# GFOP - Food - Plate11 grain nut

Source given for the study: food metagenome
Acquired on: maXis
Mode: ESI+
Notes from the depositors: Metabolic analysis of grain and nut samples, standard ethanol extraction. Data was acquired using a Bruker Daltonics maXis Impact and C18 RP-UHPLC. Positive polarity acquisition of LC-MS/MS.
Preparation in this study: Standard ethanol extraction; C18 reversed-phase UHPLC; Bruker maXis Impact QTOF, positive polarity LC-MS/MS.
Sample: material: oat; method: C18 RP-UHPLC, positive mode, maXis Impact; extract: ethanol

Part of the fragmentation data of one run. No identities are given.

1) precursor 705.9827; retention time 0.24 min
Ion m/z = 145.050, 163.063, 185.043, 203.053, 272.064, 281.071, 362.099, 365.105, 366.109, 367.111, 381.081, 543.132, 544.131
RA = 29, 15, 38, 55, 10, 45, 44, 999, 142, 21, 17, 74, 18

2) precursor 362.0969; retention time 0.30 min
Ion m/z = 85.031, 97.029, 127.039, 140.023, 145.051, 146.022, 155.029, 158.998, 170.033, 177.007, 182.033, 185.041, 189.008, 191.039, 200.043, 201.007, 203.052, 207.017, 219.019, 249.027, 261.028, 279.038
RA = 99, 158, 316, 63, 254, 75, 143, 100, 65, 175, 88, 166, 160, 176, 293, 161, 999, 78, 229, 63, 230, 261

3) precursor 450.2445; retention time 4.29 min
Ion m/z = 133.084, 144.077, 177.114, 184.072, 207.052, 359.242, 447.234, 447.737, 448.234, 450.245
RA = 50, 43, 45, 60, 58, 44, 255, 140, 46, 999

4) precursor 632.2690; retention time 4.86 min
Ion m/z = 85.030, 129.053, 145.049, 253.193, 263.059, 279.036, 326.139, 397.189, 397.691, 398.159, 398.662, 423.082, 469.212, 469.710, 471.188, 471.690, 513.217, 513.723, 542.238, 542.740, 543.238, 551.242
RA = 199, 227, 131, 194, 179, 181, 242, 165, 180, 538, 154, 567, 208, 163, 838, 386, 356, 201, 999, 452, 170, 167

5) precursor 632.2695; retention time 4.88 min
Ion m/z = 85.029, 129.054, 145.049, 147.064, 237.030, 253.194, 263.059, 279.039, 326.138, 397.186, 398.160, 398.659, 423.082, 469.211, 469.714, 470.214, 471.190, 471.690, 513.218, 542.237, 542.739, 543.239
RA = 250, 284, 212, 167, 176, 343, 332, 421, 435, 288, 839, 289, 968, 498, 204, 168, 985, 532, 349, 999, 638, 228

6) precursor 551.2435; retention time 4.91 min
Ion m/z = 85.030, 127.039, 145.049, 219.017, 237.027, 253.194, 254.199, 255.040, 261.028, 271.205, 279.039, 317.133, 321.048, 326.137, 327.140, 368.167, 368.671, 388.182, 397.188, 397.689, 470.215, 551.244
RA = 162, 129, 154, 433, 506, 647, 129, 121, 375, 226, 954, 173, 147, 999, 131, 560, 218, 222, 763, 346, 118, 219

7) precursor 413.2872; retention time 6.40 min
Ion m/z = 119.085, 241.075, 259.088, 277.096, 353.199, 354.202, 371.211, 372.213, 413.289
RA = 59, 49, 64, 30, 145, 39, 87, 32, 999

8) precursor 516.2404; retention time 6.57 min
Ion m/z = 86.097, 104.108, 125.002, 136.933, 154.941, 172.950, 184.073, 190.964, 306.280, 335.264, 350.234, 362.235, 363.241, 380.245, 398.178, 424.195, 442.201, 443.211, 460.214, 461.218, 500.313, 516.240
RA = 76, 100, 90, 102, 88, 56, 826, 92, 70, 53, 102, 524, 126, 49, 80, 91, 272, 121, 999, 260, 62, 341

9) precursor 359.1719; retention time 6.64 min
Ion m/z = 95.087, 119.018, 131.001, 147.031, 149.012, 156.036, 158.998, 161.014, 167.023, 177.007, 189.006, 191.023, 219.013, 228.058, 233.031, 237.061, 245.039, 278.145, 293.056, 311.064, 337.203, 355.212
RA = 117, 70, 354, 200, 524, 999, 176, 86, 254, 146, 172, 83, 75, 186, 98, 78, 66, 168, 143, 209, 209, 68

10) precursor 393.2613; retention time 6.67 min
Ion m/z = 335.151, 335.188, 353.163, 393.260
RA = 65, 91, 173, 999

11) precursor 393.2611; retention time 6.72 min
Ion m/z = 355.217, 373.221, 391.243, 393.262
RA = 80, 105, 69, 999

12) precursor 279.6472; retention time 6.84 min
Ion m/z = 86.097, 104.108, 112.992, 118.921, 125.000, 131.002, 136.931, 139.031, 149.012, 154.942, 162.947, 166.064, 167.022, 172.953, 180.958, 184.073, 190.963, 198.967, 210.969, 216.977, 228.977, 258.042
RA = 143, 434, 240, 65, 234, 204, 200, 104, 167, 217, 150, 61, 60, 162, 194, 999, 159, 262, 80, 321, 150, 57

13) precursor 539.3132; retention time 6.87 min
Ion m/z = 86.098, 104.107, 133.064, 146.981, 184.074, 240.098, 337.198, 337.277, 338.278, 359.255, 473.194, 483.248, 484.253, 502.326, 537.303, 539.314
RA = 44, 394, 40, 161, 93, 57, 90, 136, 40, 59, 44, 999, 177, 130, 210, 89

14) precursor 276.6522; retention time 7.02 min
Ion m/z = 104.108, 112.991, 118.922, 124.999, 131.000, 136.930, 139.032, 149.008, 152.058, 154.942, 162.945, 167.083, 178.079, 180.956, 184.073, 195.081, 196.928, 198.967, 210.971, 216.978, 228.977, 274.276
RA = 434, 232, 127, 200, 331, 207, 193, 215, 104, 227, 141, 249, 215, 237, 999, 323, 101, 318, 240, 419, 135, 101

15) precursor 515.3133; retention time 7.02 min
Ion m/z = 86.098, 104.107, 146.981, 184.073, 212.051, 216.978, 240.097, 313.274, 314.276, 359.177, 419.256, 437.197, 449.200, 459.249, 460.252, 467.207, 478.261, 478.330, 479.333, 485.777, 486.279, 515.313
RA = 58, 588, 159, 77, 39, 43, 34, 287, 39, 27, 28, 28, 55, 999, 175, 32, 45, 168, 73, 74, 56, 118

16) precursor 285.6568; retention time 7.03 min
Ion m/z = 86.098, 104.107, 112.990, 118.920, 124.999, 131.002, 136.931, 139.032, 149.012, 154.940, 162.946, 172.954, 180.961, 181.968, 184.073, 190.961, 198.969, 210.967, 216.978, 217.994, 228.976, 273.005
RA = 115, 512, 161, 84, 193, 216, 291, 106, 245, 255, 118, 206, 200, 79, 999, 179, 220, 172, 428, 86, 216, 69

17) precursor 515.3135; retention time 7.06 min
Ion m/z = 86.098, 104.108, 105.109, 146.982, 184.075, 216.980, 254.990, 313.273, 314.275, 335.189, 353.199, 415.228, 459.248, 460.253, 467.201, 475.218, 478.327, 479.342, 486.281, 513.322, 515.313
RA = 35, 425, 37, 145, 107, 32, 30, 353, 53, 117, 61, 32, 999, 165, 42, 36, 99, 33, 47, 83, 59

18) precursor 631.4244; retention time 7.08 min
Ion m/z = 317.179, 318.180, 335.189, 336.192, 337.103, 337.196, 351.165, 353.200, 354.203, 355.201, 371.211, 372.216, 595.404, 596.406
RA = 156, 33, 933, 209, 13, 33, 12, 999, 223, 20, 52, 11, 51, 18

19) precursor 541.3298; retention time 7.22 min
Ion m/z = 86.097, 104.106, 135.118, 146.982, 158.997, 177.005, 184.073, 240.097, 293.048, 337.204, 339.288, 340.292, 485.264, 486.269, 504.342, 522.355, 538.813, 539.319, 541.328
RA = 22, 141, 14, 39, 14, 16, 65, 11, 20, 36, 74, 13, 266, 41, 32, 10, 15, 999, 58

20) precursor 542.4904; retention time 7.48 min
Ion m/z = 200.164, 201.170, 326.303, 327.306, 542.489
RA = 729, 171, 88, 55, 999

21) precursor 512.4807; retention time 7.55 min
Ion m/z = 113.098, 140.072, 170.153, 171.157, 326.308, 353.203, 361.188, 371.215, 400.387, 495.457, 512.480
RA = 36, 26, 999, 85, 112, 86, 44, 26, 72, 26, 996

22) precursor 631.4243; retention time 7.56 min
Ion m/z = 235.101, 253.111, 269.105, 271.121, 287.116, 306.280, 323.185, 335.190, 336.194, 337.104, 353.200, 354.204, 355.204, 371.210, 372.212, 376.222, 631.427
RA = 10, 52, 41, 110, 49, 18, 11, 128, 29, 30, 999, 193, 24, 223, 46, 10, 100

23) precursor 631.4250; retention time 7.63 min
Ion m/z = 198.148, 199.152, 231.090, 306.278, 307.280, 335.191, 336.194, 337.282, 353.201, 354.207, 371.212, 491.380
RA = 999, 110, 71, 95, 40, 135, 31, 41, 375, 47, 76, 33

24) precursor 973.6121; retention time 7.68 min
Ion m/z = 147.117, 149.132, 243.211, 259.206, 261.220, 279.230, 281.211, 333.241, 335.257, 336.263, 337.272, 338.278, 351.256, 353.268, 369.262, 595.470, 596.476, 613.483, 614.486, 615.489, 631.488, 632.497
RA = 46, 53, 70, 142, 189, 54, 51, 167, 931, 158, 309, 78, 57, 204, 51, 135, 109, 999, 569, 101, 188, 71

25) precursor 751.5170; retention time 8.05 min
Ion m/z = 184.074, 247.206, 291.233, 304.263, 306.279, 307.275, 320.255, 338.277, 751.518
RA = 19, 32, 26, 23, 47, 18, 19, 20, 999

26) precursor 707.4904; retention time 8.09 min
Ion m/z = 147.083, 184.073, 247.213, 705.477, 707.490
RA = 20, 21, 21, 23, 999

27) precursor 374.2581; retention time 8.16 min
Ion m/z = 81.070, 95.085, 109.103, 112.028, 123.118, 131.002, 135.116, 137.131, 147.116, 149.011, 161.132, 167.022, 197.119, 206.125, 243.141, 263.236, 319.194, 320.194, 337.205, 338.209, 355.217, 356.221
RA = 48, 79, 31, 45, 30, 216, 23, 24, 22, 267, 41, 152, 84, 40, 24, 54, 196, 35, 999, 224, 175, 40

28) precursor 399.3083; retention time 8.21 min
Ion m/z = 175.014, 231.078, 311.299, 339.223, 357.230, 399.307
RA = 142, 109, 35, 88, 30, 999

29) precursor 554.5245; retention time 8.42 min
Ion m/z = 184.169, 185.171, 354.336, 411.411, 478.326, 536.510, 552.507, 554.526
RA = 712, 59, 118, 44, 38, 48, 94, 999

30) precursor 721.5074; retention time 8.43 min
Ion m/z = 184.074, 282.279, 283.288, 308.294, 309.302, 577.520, 578.514, 719.462, 721.507
RA = 36, 53, 36, 158, 34, 68, 28, 26, 999

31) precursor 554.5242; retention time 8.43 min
Ion m/z = 170.155, 184.170, 185.172, 354.335, 504.340, 552.494, 554.527
RA = 125, 582, 71, 68, 36, 48, 999

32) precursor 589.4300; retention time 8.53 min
Ion m/z = 337.210, 411.362, 412.365, 429.346, 504.342, 506.360, 507.365, 558.025, 586.045, 587.552, 589.428
RA = 75, 999, 163, 49, 43, 56, 44, 54, 52, 73, 743

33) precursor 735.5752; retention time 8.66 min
Ion m/z = 184.074, 185.078, 304.261, 376.321, 379.282, 380.284, 381.281, 496.337
RA = 510, 46, 32, 47, 999, 271, 32, 26

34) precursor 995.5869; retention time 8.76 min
Ion m/z = 304.265, 305.273, 306.280, 351.251, 353.267, 354.273, 358.162, 595.467, 699.352, 700.351, 993.582, 995.591
RA = 53, 23, 22, 10, 10, 16, 10, 39, 19, 13, 13, 999

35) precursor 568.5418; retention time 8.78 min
Ion m/z = 113.096, 156.147, 170.154, 171.157, 184.168, 241.230, 258.255, 364.360, 382.369, 383.373, 399.392, 439.427, 440.431, 456.454, 550.530, 551.517, 552.517, 568.542
RA = 15, 7, 615, 70, 30, 14, 10, 7, 58, 17, 7, 13, 8, 30, 16, 26, 9, 999

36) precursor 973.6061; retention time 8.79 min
Ion m/z = 109.102, 113.096, 137.132, 149.130, 163.147, 165.128, 243.213, 261.221, 262.226, 279.231, 280.236, 297.241, 298.247, 335.258, 353.269, 354.271, 371.279, 405.263, 423.273, 441.286, 631.494, 793.556
RA = 67, 49, 72, 55, 72, 56, 216, 777, 102, 691, 120, 218, 50, 181, 999, 159, 190, 75, 85, 51, 72, 127

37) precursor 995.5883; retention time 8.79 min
Ion m/z = 304.261, 306.279, 353.267, 354.270, 358.160, 367.164, 577.516, 595.470, 596.471, 699.346, 715.345, 808.588, 993.590, 995.594
RA = 95, 20, 33, 22, 20, 22, 22, 55, 19, 37, 23, 30, 24, 999

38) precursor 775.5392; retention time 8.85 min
Ion m/z = 184.073, 198.149, 199.156, 238.180, 259.207, 261.224, 306.281, 322.275, 333.241, 335.255, 337.271, 338.270, 339.268, 340.284, 341.291, 601.524, 613.477, 614.490, 615.493, 631.505, 631.566, 632.566
RA = 290, 491, 99, 193, 154, 85, 592, 218, 169, 93, 340, 350, 73, 999, 162, 78, 334, 170, 142, 80, 383, 247

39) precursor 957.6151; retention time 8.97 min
Ion m/z = 135.116, 149.132, 161.134, 163.148, 243.210, 245.226, 259.208, 261.221, 262.222, 263.236, 333.242, 335.258, 336.262, 337.274, 338.277, 339.287, 353.269, 597.488, 598.490, 615.499, 616.503, 617.507
RA = 25, 27, 29, 24, 53, 28, 27, 261, 41, 73, 35, 741, 169, 999, 259, 67, 56, 275, 96, 773, 301, 62

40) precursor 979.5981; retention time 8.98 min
Ion m/z = 184.074, 261.220, 279.232, 282.278, 299.258, 306.279, 308.303, 335.263, 336.260, 337.273, 338.278, 339.289, 356.290, 575.505, 576.508, 599.508, 616.505, 617.512, 683.358, 699.363, 817.536, 979.596
RA = 10, 12, 8, 9, 7, 50, 9, 13, 6, 27, 11, 12, 7, 16, 10, 10, 12, 16, 20, 12, 7, 999

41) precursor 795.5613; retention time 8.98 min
Ion m/z = 121.102, 184.073, 185.077, 243.211, 261.220, 317.249, 335.259, 336.259, 337.275, 338.275, 339.283, 597.483, 598.495, 615.497, 616.504, 657.572, 659.605, 749.505, 778.544, 792.578, 793.487, 793.583
RA = 39, 999, 43, 32, 103, 45, 230, 44, 335, 82, 38, 67, 32, 134, 73, 42, 94, 43, 69, 51, 29, 42

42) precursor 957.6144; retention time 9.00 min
Ion m/z = 109.102, 135.116, 149.132, 163.148, 173.132, 243.211, 259.205, 261.221, 262.224, 263.237, 333.241, 335.258, 336.262, 337.273, 338.277, 339.286, 353.268, 597.488, 598.491, 615.498, 616.501, 617.505
RA = 31, 35, 35, 33, 29, 70, 36, 329, 65, 66, 38, 777, 164, 999, 234, 65, 61, 229, 106, 766, 329, 74

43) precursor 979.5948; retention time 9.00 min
Ion m/z = 261.220, 282.279, 306.280, 307.278, 308.293, 335.258, 337.273, 338.275, 339.291, 353.270, 355.287, 575.500, 576.509, 599.504, 617.514, 618.515, 635.527, 683.360, 699.354, 700.352, 977.574, 979.596
RA = 8, 15, 22, 7, 11, 10, 38, 8, 18, 15, 19, 17, 7, 11, 17, 11, 9, 20, 24, 13, 14, 999

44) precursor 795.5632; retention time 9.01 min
Ion m/z = 83.087, 184.073, 185.078, 195.004, 243.212, 261.223, 263.234, 335.259, 336.259, 337.275, 338.277, 597.493, 615.498, 659.605, 778.543, 792.571, 793.469, 793.581
RA = 23, 999, 40, 40, 27, 60, 31, 156, 51, 191, 32, 46, 61, 61, 46, 111, 23, 55

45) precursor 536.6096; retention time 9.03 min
Ion m/z = 156.139, 170.152, 184.077, 184.168, 270.311, 284.293, 366.376, 536.612
RA = 86, 33, 27, 30, 31, 30, 38, 999

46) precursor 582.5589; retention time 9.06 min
Ion m/z = 127.111, 182.155, 184.071, 184.169, 185.173, 255.248, 272.263, 282.252, 382.369, 383.369, 397.372, 399.391, 439.425, 456.455, 457.450, 558.021, 564.539, 565.535, 566.532, 580.365, 580.540, 582.557
RA = 21, 13, 18, 466, 57, 21, 6, 8, 52, 18, 13, 6, 15, 20, 9, 9, 13, 20, 9, 6, 37, 999

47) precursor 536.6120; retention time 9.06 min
Ion m/z = 156.140, 270.318, 284.298, 536.611
RA = 102, 23, 33, 999

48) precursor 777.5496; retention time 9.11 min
Ion m/z = 147.116, 163.148, 184.074, 261.219, 306.279, 307.282, 308.294, 309.298, 335.260, 336.261, 337.272, 338.276, 523.451, 531.402, 541.461, 597.487, 598.491, 615.498, 616.503, 617.506, 723.523, 777.549
RA = 23, 21, 82, 61, 672, 121, 86, 25, 88, 20, 118, 36, 35, 19, 20, 86, 30, 999, 450, 92, 19, 51

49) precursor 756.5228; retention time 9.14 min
Ion m/z = 125.001, 145.029, 163.039, 164.043, 184.073, 185.078, 237.077, 306.279, 575.400, 597.488, 598.492, 599.492, 737.428, 738.431
RA = 15, 12, 248, 27, 999, 40, 15, 49, 12, 138, 66, 10, 23, 15

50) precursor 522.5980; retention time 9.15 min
Ion m/z = 184.073, 522.598
RA = 110, 999

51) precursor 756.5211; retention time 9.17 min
Ion m/z = 86.096, 125.000, 163.038, 184.073, 185.076, 304.263, 306.278, 317.245, 597.487, 598.491, 599.490
RA = 10, 10, 70, 999, 38, 13, 22, 12, 143, 68, 12

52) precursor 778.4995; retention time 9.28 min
Ion m/z = 146.981, 184.073, 195.003, 204.043, 306.279, 308.296, 309.296, 313.271, 335.256, 337.276, 340.287, 357.240, 424.219, 426.238, 437.203, 455.217, 456.220, 457.231, 473.225, 760.490, 761.487, 778.495
RA = 39, 470, 30, 38, 41, 220, 44, 47, 52, 35, 53, 32, 55, 46, 32, 999, 277, 218, 37, 231, 111, 36

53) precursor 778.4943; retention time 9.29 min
Ion m/z = 120.966, 146.979, 184.073, 195.002, 306.279, 308.296, 309.299, 313.273, 335.258, 337.273, 340.287, 357.246, 424.225, 426.236, 455.218, 456.221, 457.230, 458.235, 605.550, 760.490, 761.487, 762.502
RA = 69, 39, 470, 36, 58, 145, 63, 60, 94, 29, 50, 27, 44, 69, 999, 227, 260, 50, 49, 200, 81, 28

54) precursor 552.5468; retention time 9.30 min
Ion m/z = 112.113, 113.097, 170.153, 171.158, 184.169, 241.229, 366.377, 440.454, 534.535, 535.536, 536.523, 549.616, 550.532, 550.626, 552.547
RA = 26, 33, 507, 72, 78, 27, 58, 39, 36, 36, 23, 22, 32, 88, 999

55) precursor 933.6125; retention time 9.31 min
Ion m/z = 123.117, 149.133, 163.150, 239.238, 243.212, 261.221, 262.224, 279.233, 313.274, 314.276, 315.278, 317.250, 335.258, 336.262, 337.266, 353.268, 573.489, 574.491, 575.496, 591.498, 592.505, 593.503
RA = 24, 34, 27, 43, 65, 402, 73, 34, 999, 220, 23, 27, 931, 178, 20, 79, 318, 120, 24, 331, 128, 41

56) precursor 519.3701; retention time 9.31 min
Ion m/z = 135.041, 145.029, 163.039, 164.043, 184.076, 270.319, 401.227, 479.272
RA = 63, 54, 999, 100, 56, 47, 33, 95

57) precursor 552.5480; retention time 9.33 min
Ion m/z = 113.097, 170.154, 171.158, 184.169, 239.241, 241.226, 366.375, 367.379, 440.454, 534.548, 535.526, 549.609, 550.628, 552.547
RA = 16, 471, 64, 24, 16, 14, 79, 32, 13, 26, 18, 14, 49, 999

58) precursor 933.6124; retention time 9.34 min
Ion m/z = 145.028, 163.039, 164.043, 177.054, 178.058, 239.238, 243.207, 261.222, 262.223, 313.274, 314.278, 335.258, 336.260, 353.271, 413.126, 573.486, 591.499, 592.510, 737.424, 738.430, 751.446, 752.448
RA = 106, 446, 61, 999, 113, 39, 50, 147, 47, 349, 97, 349, 71, 39, 107, 109, 134, 45, 132, 98, 113, 57

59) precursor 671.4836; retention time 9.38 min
Ion m/z = 239.237, 319.211, 375.251, 397.380, 575.502, 576.507, 577.524, 668.394, 669.450, 669.948, 671.484
RA = 18, 19, 41, 24, 70, 29, 29, 22, 110, 73, 999

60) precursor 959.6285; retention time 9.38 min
Ion m/z = 109.101, 243.210, 261.221, 262.224, 265.252, 277.216, 279.230, 335.259, 336.261, 337.274, 339.289, 340.292, 353.268, 599.504, 600.507, 617.514, 618.519, 619.526, 699.362, 955.598, 956.597, 957.605
RA = 31, 74, 396, 70, 71, 42, 29, 792, 177, 114, 999, 210, 82, 311, 142, 404, 157, 40, 29, 410, 524, 195

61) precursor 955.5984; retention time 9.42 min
Ion m/z = 184.073, 243.209, 261.221, 282.278, 283.280, 335.259, 336.263, 337.279, 339.290, 340.296, 573.490, 575.503, 599.507, 613.498, 617.505, 618.503, 659.358, 699.364, 786.599, 953.421, 953.470, 955.597
RA = 20, 12, 43, 49, 23, 53, 17, 12, 40, 11, 17, 11, 22, 12, 12, 13, 16, 14, 12, 16, 25, 999

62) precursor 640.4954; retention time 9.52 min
Ion m/z = 319.224, 320.230, 344.257, 345.261, 640.490
RA = 127, 29, 194, 59, 999

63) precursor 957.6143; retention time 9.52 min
Ion m/z = 135.118, 137.134, 149.133, 184.073, 233.226, 243.208, 261.221, 262.224, 263.238, 279.232, 282.278, 335.260, 336.259, 337.275, 353.270, 354.274, 615.501, 616.504, 953.567, 954.594, 955.596, 957.611
RA = 51, 51, 60, 107, 49, 164, 495, 115, 48, 95, 115, 301, 99, 223, 422, 96, 352, 174, 66, 53, 999, 173
